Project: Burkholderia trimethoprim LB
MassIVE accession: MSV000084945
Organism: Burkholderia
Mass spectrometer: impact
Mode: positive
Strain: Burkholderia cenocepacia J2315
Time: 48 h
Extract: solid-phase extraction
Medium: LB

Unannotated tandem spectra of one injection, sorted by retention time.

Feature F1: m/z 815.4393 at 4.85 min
	70.0647 | 473
	120.0806 | 226
	127.0868 | 489
	155.0814 | 1476
	183.1484 | 216
	217.1333 | 347
	229.1547 | 9999
	230.1131 | 579
	230.1579 | 1350
	244.1288 | 274
	245.1292 | 390
	274.1557 | 254
	302.1501 | 871
	337.2237 | 651
	365.2185 | 967
	376.2216 | 608
	399.2023 | 351
	530.2969 | 7846
	531.3001 | 2246
	532.3029 | 400
	594.3245 | 1044
	595.3292 | 378

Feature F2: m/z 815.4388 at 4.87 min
	70.0647 | 320
	120.0809 | 306
	127.0873 | 497
	155.0812 | 1544
	183.1495 | 205
	217.1330 | 368
	229.1543 | 9999
	230.1136 | 598
	230.1577 | 1077
	245.1278 | 423
	263.1398 | 225
	274.1547 | 307
	284.1400 | 250
	302.1506 | 810
	337.2231 | 799
	365.2185 | 1140
	376.2228 | 583
	399.2041 | 377
	530.2966 | 7695
	531.2997 | 2348
	532.3026 | 457
	594.3253 | 1094
	595.3256 | 358

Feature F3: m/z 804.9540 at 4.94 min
	70.0650 | 420
	120.0805 | 302
	127.0869 | 452
	155.0813 | 1571
	200.1394 | 201
	229.1547 | 9999
	230.1582 | 1337
	274.1556 | 311
	284.1396 | 244
	302.1499 | 933
	308.1979 | 505
	376.2234 | 695
	399.2046 | 236
	409.2448 | 313
	427.2567 | 324
	527.2816 | 220
	530.2974 | 8583
	531.3005 | 2629
	532.3044 | 518
	638.3546 | 318

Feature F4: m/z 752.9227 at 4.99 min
	70.0650 | 2020
	155.0831 | 314
	171.1127 | 426
	199.1082 | 762
	215.1397 | 3589
	216.1438 | 430
	217.0831 | 344
	217.1337 | 1783
	226.1193 | 955
	227.1032 | 2815
	229.1178 | 543
	229.1557 | 1045
	230.1150 | 465
	233.1292 | 291
	244.1301 | 349
	245.1291 | 1770
	247.1295 | 347
	261.1235 | 290
	263.1393 | 521
	268.1666 | 1122
	326.1719 | 586
	340.1616 | 1045
	344.1826 | 9999
	360.1920 | 513
	387.2399 | 435
	415.2366 | 302
	425.2505 | 300
	453.2454 | 498
	489.2356 | 381
	491.2511 | 524
	530.2986 | 496
	588.3040 | 1396
	653.3622 | 2012
	654.3671 | 668
	751.3756 | 2363
	752.9235 | 1878

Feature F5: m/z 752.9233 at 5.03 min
	70.0648 | 2707
	115.0860 | 462
	197.1293 | 521
	199.1077 | 754
	211.1451 | 436
	215.1389 | 6962
	216.1433 | 611
	217.0815 | 1371
	217.1338 | 1943
	226.1192 | 1766
	227.1035 | 2469
	229.1199 | 505
	229.1542 | 1341
	230.1133 | 491
	244.1288 | 736
	245.1290 | 1466
	247.1304 | 464
	261.1252 | 556
	263.1393 | 550
	268.1657 | 1385
	296.1961 | 435
	308.1985 | 478
	316.1854 | 1010
	326.1721 | 919
	340.1629 | 2356
	344.1819 | 9999
	360.1932 | 1461
	425.2529 | 561
	453.2483 | 1296
	491.2491 | 654
	588.3029 | 1409
	653.3615 | 4467
	654.3632 | 1498
	751.3777 | 4367
	752.9200 | 3379

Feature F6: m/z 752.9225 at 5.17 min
	70.0655 | 1700
	86.0968 | 482
	169.1335 | 460
	173.1292 | 492
	197.1311 | 608
	211.1451 | 726
	215.1403 | 9999
	216.1441 | 1137
	226.1202 | 1941
	229.1560 | 1066
	230.1147 | 770
	244.1300 | 580
	263.1415 | 655
	296.1978 | 709
	308.1968 | 452
	316.1878 | 1185
	326.2094 | 614
	340.1642 | 2868
	341.1669 | 559
	357.1890 | 565
	360.1945 | 2314
	409.2474 | 468
	425.2528 | 746
	453.2481 | 1606
	456.2837 | 457
	537.3045 | 438
	540.2787 | 465
	545.2962 | 510
	638.3527 | 773
	653.3644 | 6098
	654.3676 | 2403
	655.3716 | 458
	750.4051 | 828
	750.9003 | 476
	751.3944 | 823
	752.9257 | 4938

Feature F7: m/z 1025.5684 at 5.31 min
	70.0650 | 257
	120.0809 | 225
	148.0605 | 205
	199.1443 | 350
	245.1141 | 881
	296.1974 | 181
	342.1814 | 1345
	343.1849 | 267
	355.1614 | 491
	356.1468 | 286
	358.2125 | 192
	359.2092 | 216
	373.1718 | 339
	427.2704 | 438
	455.2654 | 1888
	456.2684 | 502
	472.2922 | 671
	486.2707 | 633
	554.3339 | 302
	555.3298 | 707
	556.3335 | 201
	566.2991 | 202
	583.3242 | 5248
	584.3269 | 1670
	585.3309 | 326
	653.4033 | 517
	654.4029 | 293
	682.3936 | 698
	683.3960 | 280
	781.4614 | 1248
	782.4647 | 542
	810.4056 | 201
	827.4313 | 4819
	828.4340 | 2106
	829.4368 | 509
	1025.5687 | 9999

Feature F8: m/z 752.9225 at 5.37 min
	70.0650 | 1351
	101.0713 | 367
	173.1290 | 496
	197.1289 | 563
	198.1246 | 337
	211.1454 | 315
	215.1397 | 9999
	216.1434 | 1235
	226.1194 | 1821
	227.1226 | 337
	230.1140 | 852
	263.1404 | 521
	296.1981 | 1022
	308.1975 | 419
	316.1872 | 1074
	331.1609 | 321
	340.1628 | 2798
	341.1643 | 446
	357.1889 | 429
	360.1932 | 3086
	391.2378 | 327
	395.2679 | 410
	409.2457 | 417
	425.2528 | 661
	426.2466 | 349
	453.2476 | 1783
	454.2507 | 363
	537.3031 | 390
	545.2942 | 350
	635.3525 | 349
	638.3524 | 611
	639.3562 | 318
	653.3624 | 5122
	654.3660 | 1787
	655.3693 | 381
	752.9230 | 3659

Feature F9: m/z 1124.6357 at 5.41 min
	70.0653 | 193
	199.1451 | 251
	227.1033 | 86
	229.1189 | 178
	229.1545 | 116
	296.1989 | 213
	314.1873 | 109
	342.1820 | 909
	343.1853 | 242
	344.1834 | 1084
	345.1852 | 164
	359.2095 | 179
	427.2740 | 180
	454.2313 | 346
	455.2215 | 189
	455.2665 | 956
	456.2699 | 237
	472.2418 | 560
	472.2931 | 286
	473.2439 | 117
	486.2713 | 231
	554.3387 | 175
	555.3340 | 248
	583.3261 | 2276
	584.3289 | 850
	585.3302 | 210
	653.4057 | 381
	654.4061 | 161
	682.3934 | 261
	781.4628 | 1333
	782.4648 | 503
	926.4991 | 3222
	927.5023 | 1512
	928.5026 | 453
	1122.5626 | 451
	1124.6373 | 9999

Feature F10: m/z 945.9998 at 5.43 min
	120.0818 | 291
	155.0823 | 228
	217.1344 | 287
	229.1553 | 1405
	230.1148 | 375
	233.1308 | 215
	245.1295 | 508
	261.1248 | 458
	263.1390 | 291
	286.1784 | 807
	337.2259 | 693
	360.1940 | 478
	365.2194 | 1488
	366.2228 | 288
	383.2307 | 3664
	384.2343 | 757
	399.2029 | 270
	408.1947 | 375
	440.2534 | 2457
	441.2556 | 692
	530.2988 | 491
	594.3267 | 2033
	595.3303 | 796
	684.3716 | 514
	790.4155 | 9999
	791.4188 | 4863
	792.4224 | 1267
	838.4477 | 646
	871.4774 | 320

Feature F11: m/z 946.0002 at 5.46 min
	70.0652 | 241
	217.1343 | 416
	229.1566 | 1113
	230.1142 | 296
	245.1297 | 537
	261.1238 | 426
	263.1400 | 376
	286.1784 | 839
	337.2250 | 720
	360.1955 | 480
	365.2193 | 1208
	366.2206 | 327
	383.2308 | 4091
	384.2347 | 810
	399.2061 | 299
	408.1939 | 373
	440.2523 | 3296
	441.2563 | 818
	530.2985 | 561
	594.3273 | 1996
	595.3316 | 574
	609.3430 | 364
	684.3740 | 638
	790.4148 | 9999
	791.4185 | 4936
	792.4234 | 1144
	838.4474 | 636
	944.4899 | 388

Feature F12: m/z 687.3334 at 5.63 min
	70.0653 | 2309
	86.0969 | 421
	110.0718 | 373
	120.0812 | 261
	147.0772 | 227
	167.0825 | 697
	171.0768 | 224
	183.1499 | 390
	184.1086 | 381
	185.0935 | 467
	189.0876 | 449
	195.0773 | 287
	212.1039 | 1703
	217.0831 | 2174
	229.1556 | 9999
	230.1587 | 1198
	244.1305 | 1126
	288.1199 | 1164
	309.1471 | 583
	314.1490 | 301
	326.1727 | 238
	343.1998 | 425
	440.2520 | 2903
	441.2546 | 677
	516.2122 | 262
	534.2209 | 871
	535.2265 | 238
	619.2732 | 547
	678.3270 | 260
	678.8237 | 478
	679.3240 | 366
	687.3328 | 4157

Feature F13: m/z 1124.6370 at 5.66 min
	70.0649 | 150
	199.1445 | 231
	227.1031 | 134
	229.1195 | 141
	296.1971 | 216
	342.1819 | 917
	343.1857 | 209
	344.1823 | 1075
	345.1868 | 155
	359.2085 | 141
	427.2710 | 189
	454.2303 | 442
	455.2206 | 209
	455.2661 | 1193
	456.2679 | 328
	472.2414 | 682
	472.2935 | 342
	473.2462 | 143
	486.2730 | 309
	554.3333 | 174
	555.3320 | 346
	566.3004 | 131
	583.3251 | 3579
	584.3286 | 1110
	585.3301 | 279
	653.4036 | 457
	654.4037 | 215
	682.3940 | 397
	753.4666 | 138
	781.4624 | 1615
	782.4649 | 720
	783.4652 | 172
	926.4989 | 3784
	927.5013 | 1966
	928.5035 | 562
	1124.6360 | 9999

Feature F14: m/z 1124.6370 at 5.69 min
	70.0652 | 159
	199.1449 | 264
	296.1981 | 201
	314.1874 | 153
	342.1821 | 931
	343.1847 | 169
	344.1826 | 1058
	345.1850 | 146
	359.2092 | 167
	427.2716 | 220
	454.2303 | 472
	455.2226 | 184
	455.2660 | 1135
	456.2691 | 312
	472.2417 | 663
	472.2925 | 370
	473.2458 | 150
	486.2732 | 327
	554.3348 | 174
	555.3316 | 352
	583.3256 | 3676
	584.3284 | 1195
	585.3318 | 272
	653.4039 | 521
	654.4063 | 209
	682.3940 | 397
	683.3979 | 153
	781.4623 | 1686
	782.4664 | 751
	783.4673 | 171
	827.4330 | 161
	909.4767 | 144
	926.4993 | 3952
	927.5023 | 1994
	928.5046 | 546
	1124.6367 | 9999

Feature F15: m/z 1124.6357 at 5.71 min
	70.0651 | 144
	199.1447 | 288
	229.1192 | 148
	296.1977 | 224
	342.1817 | 978
	343.1852 | 197
	344.1821 | 1155
	345.1844 | 166
	359.2097 | 178
	427.2715 | 210
	454.2308 | 453
	455.2240 | 243
	455.2660 | 1301
	456.2698 | 318
	472.2413 | 690
	472.2928 | 379
	473.2436 | 165
	486.2722 | 297
	554.3362 | 189
	555.3312 | 353
	583.3250 | 3791
	584.3289 | 1194
	585.3305 | 256
	653.4034 | 483
	654.4027 | 222
	682.3944 | 445
	683.3985 | 145
	781.4622 | 1720
	782.4659 | 799
	783.4687 | 176
	827.4326 | 149
	909.4747 | 163
	926.4990 | 3974
	927.5017 | 2025
	928.5044 | 562
	1124.6361 | 9999

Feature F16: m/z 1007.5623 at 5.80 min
	217.1341 | 392
	229.1553 | 936
	245.1291 | 724
	263.1386 | 379
	286.1768 | 428
	342.1830 | 301
	344.1810 | 314
	360.1933 | 635
	383.2292 | 8212
	384.2323 | 1905
	399.2027 | 269
	455.2662 | 268
	472.2399 | 405
	507.2604 | 280
	583.3265 | 653
	627.3501 | 2411
	628.3536 | 780
	781.4568 | 815
	782.4630 | 414
	889.4802 | 9999
	890.4835 | 5322
	891.4874 | 1557
	892.4901 | 330
	926.4963 | 1863
	927.4985 | 857

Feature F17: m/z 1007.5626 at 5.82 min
	217.1347 | 420
	229.1553 | 1368
	245.1284 | 743
	263.1409 | 416
	286.1773 | 413
	342.1811 | 288
	360.1921 | 588
	383.2294 | 9110
	384.2329 | 1866
	385.2364 | 344
	399.2033 | 376
	472.2405 | 349
	583.3259 | 617
	627.3512 | 2583
	628.3545 | 726
	781.4581 | 1001
	782.4650 | 359
	889.4807 | 9999
	890.4851 | 5551
	891.4874 | 1554
	892.4884 | 336
	926.4985 | 1938
	927.5016 | 1069

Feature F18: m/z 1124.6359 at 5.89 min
	70.0651 | 151
	199.1443 | 255
	247.1289 | 161
	296.1968 | 199
	314.1870 | 143
	342.1810 | 961
	343.1850 | 169
	344.1813 | 1131
	345.1851 | 154
	359.2077 | 158
	427.2702 | 215
	454.2291 | 453
	455.2220 | 245
	455.2649 | 1299
	456.2679 | 340
	472.2401 | 696
	472.2914 | 388
	473.2434 | 148
	486.2704 | 311
	554.3336 | 176
	555.3299 | 379
	583.3235 | 4082
	584.3267 | 1388
	585.3278 | 315
	653.4017 | 584
	654.4041 | 244
	682.3926 | 465
	683.3952 | 172
	753.4669 | 148
	781.4603 | 1859
	782.4639 | 813
	783.4659 | 185
	926.4965 | 3896
	927.4999 | 1997
	928.5022 | 550
	1124.6328 | 9999

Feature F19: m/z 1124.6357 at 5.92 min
	70.0648 | 178
	199.1439 | 234
	296.1972 | 182
	342.1805 | 936
	343.1847 | 182
	344.1810 | 1067
	345.1840 | 168
	359.2081 | 149
	427.2699 | 228
	454.2285 | 503
	455.2184 | 244
	455.2642 | 1273
	456.2680 | 342
	472.2393 | 728
	472.2907 | 400
	473.2426 | 167
	486.2701 | 317
	554.3327 | 208
	555.3291 | 450
	566.2972 | 151
	583.3229 | 4709
	584.3258 | 1534
	585.3286 | 352
	653.4019 | 676
	654.4034 | 316
	682.3915 | 588
	683.3952 | 214
	753.4669 | 185
	781.4606 | 2351
	782.4630 | 1027
	783.4659 | 240
	909.4720 | 155
	926.4973 | 4497
	927.4998 | 2274
	928.5031 | 623
	1124.6345 | 9999

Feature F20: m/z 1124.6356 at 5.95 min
	199.1438 | 231
	296.1968 | 213
	342.1811 | 865
	343.1841 | 159
	344.1811 | 1034
	345.1845 | 175
	359.2078 | 171
	427.2703 | 219
	454.2287 | 480
	455.2206 | 235
	455.2646 | 1222
	456.2677 | 340
	472.2399 | 727
	472.2910 | 356
	473.2433 | 162
	486.2710 | 328
	554.3338 | 205
	555.3300 | 440
	583.3235 | 4682
	584.3266 | 1582
	585.3289 | 373
	653.4022 | 703
	654.4034 | 348
	682.3925 | 619
	683.3961 | 227
	753.4666 | 196
	781.4609 | 2519
	782.4637 | 1146
	783.4667 | 274
	809.4207 | 157
	829.4459 | 159
	909.4733 | 172
	926.4977 | 5048
	927.5004 | 2507
	928.5035 | 696
	1124.6343 | 9999

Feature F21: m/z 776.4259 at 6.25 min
	70.0651 | 1099
	86.0965 | 414
	101.0710 | 326
	148.0611 | 267
	183.1495 | 239
	197.1283 | 655
	211.1438 | 258
	215.1394 | 441
	217.1331 | 313
	229.1543 | 497
	230.1133 | 1461
	244.1300 | 313
	245.1135 | 9999
	246.1167 | 1191
	296.1971 | 1075
	331.1613 | 987
	337.2233 | 240
	342.1819 | 389
	355.1619 | 415
	365.2180 | 315
	373.1725 | 247
	395.2655 | 501
	397.2471 | 353
	455.2665 | 571
	472.2917 | 269
	486.2694 | 264
	496.3157 | 281
	530.2979 | 578
	583.3240 | 1078
	584.3281 | 414
	626.3505 | 558
	707.4108 | 425
	725.4183 | 3393
	726.4212 | 1230
	774.4186 | 1000
	776.4232 | 3845

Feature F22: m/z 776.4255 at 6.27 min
	70.0649 | 1013
	84.0441 | 232
	86.0963 | 379
	101.0711 | 399
	148.0606 | 274
	169.1337 | 285
	197.1288 | 606
	215.1388 | 349
	217.1335 | 245
	229.1551 | 314
	230.1139 | 1448
	245.1135 | 9999
	246.1167 | 1193
	296.1976 | 1000
	297.1992 | 236
	298.1781 | 284
	331.1628 | 1086
	342.1824 | 477
	355.1630 | 474
	373.1724 | 347
	395.2659 | 487
	397.2466 | 300
	455.2668 | 588
	472.2921 | 305
	486.2724 | 236
	496.3123 | 317
	530.2971 | 331
	583.3253 | 1119
	584.3279 | 357
	626.3525 | 522
	707.4088 | 332
	725.4186 | 3242
	726.4231 | 1188
	727.4261 | 329
	774.4216 | 549
	776.4245 | 3764

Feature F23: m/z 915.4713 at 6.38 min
	70.0651 | 999
	217.1340 | 1058
	229.1555 | 1070
	230.1142 | 9999
	231.1165 | 635
	233.0964 | 674
	244.1309 | 518
	245.1157 | 877
	261.0909 | 543
	337.2248 | 935
	365.2186 | 926
	594.3278 | 749
	915.4669 | 9496

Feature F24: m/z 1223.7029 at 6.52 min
	199.1434 | 133
	212.1392 | 195
	296.1986 | 175
	298.2133 | 175
	342.1819 | 646
	344.1820 | 626
	359.2081 | 183
	395.2664 | 314
	441.2487 | 176
	454.2296 | 195
	455.2657 | 737
	472.2417 | 493
	583.3253 | 1584
	584.3277 | 481
	639.3880 | 208
	682.3958 | 285
	752.4753 | 395
	753.4722 | 208
	880.5286 | 1300
	881.5312 | 573
	926.4988 | 2433
	927.5006 | 1146
	928.5038 | 296
	1025.5675 | 261
	1223.7012 | 9999

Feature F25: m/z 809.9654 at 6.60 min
	70.0652 | 554
	116.0708 | 363
	197.1292 | 206
	200.1398 | 464
	215.1401 | 668
	228.1355 | 265
	229.1551 | 834
	244.1295 | 321
	255.1133 | 752
	263.1399 | 2169
	264.1440 | 347
	283.1085 | 564
	308.1969 | 279
	360.1921 | 9999
	361.1953 | 1938
	362.1969 | 284
	383.2293 | 305
	459.2611 | 432
	511.2551 | 514
	544.3182 | 322
	544.8190 | 220
	638.3525 | 204
	809.9615 | 1929

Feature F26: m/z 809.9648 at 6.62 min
	70.0649 | 478
	116.0714 | 208
	200.1392 | 339
	215.1393 | 601
	228.1337 | 248
	229.1552 | 877
	255.1139 | 593
	263.1398 | 2046
	264.1428 | 311
	283.1077 | 459
	360.1922 | 9999
	361.1955 | 2051
	362.1984 | 314
	383.2302 | 406
	459.2624 | 461
	511.2556 | 404
	809.9626 | 2131

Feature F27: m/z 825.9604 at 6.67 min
	70.0653 | 962
	101.0712 | 397
	169.1331 | 445
	197.1295 | 897
	199.1078 | 1326
	227.1034 | 3527
	228.1066 | 406
	229.1188 | 957
	229.1553 | 481
	230.1146 | 2553
	244.1297 | 756
	245.1271 | 468
	247.1296 | 799
	296.1984 | 1931
	298.1774 | 565
	326.1734 | 440
	331.1620 | 1994
	342.1826 | 660
	344.1824 | 9999
	345.1860 | 1593
	395.2664 | 1027
	397.2456 | 556
	430.2306 | 732
	454.2338 | 443
	455.2659 | 882
	472.2420 | 543
	496.3153 | 509
	527.2836 | 475
	583.3260 | 2325
	584.3292 | 693
	608.3412 | 377
	626.3508 | 1042
	707.4100 | 610
	725.4196 | 5122
	726.4228 | 1854
	825.9585 | 6572

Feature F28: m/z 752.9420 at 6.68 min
	70.0650 | 1404
	72.0802 | 406
	116.0709 | 474
	183.1494 | 505
	195.1126 | 464
	197.1288 | 543
	211.1454 | 629
	229.1557 | 1235
	230.1142 | 1472
	263.1392 | 3359
	360.1922 | 9999
	361.1955 | 2252
	459.2635 | 635
	752.9408 | 2479

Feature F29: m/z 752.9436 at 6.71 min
	70.0649 | 1067
	86.0970 | 452
	116.0705 | 369
	120.0810 | 351
	183.1505 | 410
	197.1282 | 393
	211.1446 | 615
	229.1551 | 1195
	230.1145 | 933
	244.1293 | 617
	261.1250 | 317
	263.1401 | 2600
	264.1421 | 409
	329.2556 | 472
	360.1929 | 9999
	361.1958 | 2141
	752.9435 | 1985

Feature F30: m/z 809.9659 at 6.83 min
	70.0653 | 456
	72.0807 | 208
	195.1148 | 245
	197.1287 | 203
	200.1400 | 375
	228.1342 | 259
	263.1395 | 2412
	264.1433 | 389
	360.1924 | 9999
	361.1962 | 1980
	362.1977 | 264
	459.2612 | 372
	809.9622 | 1503
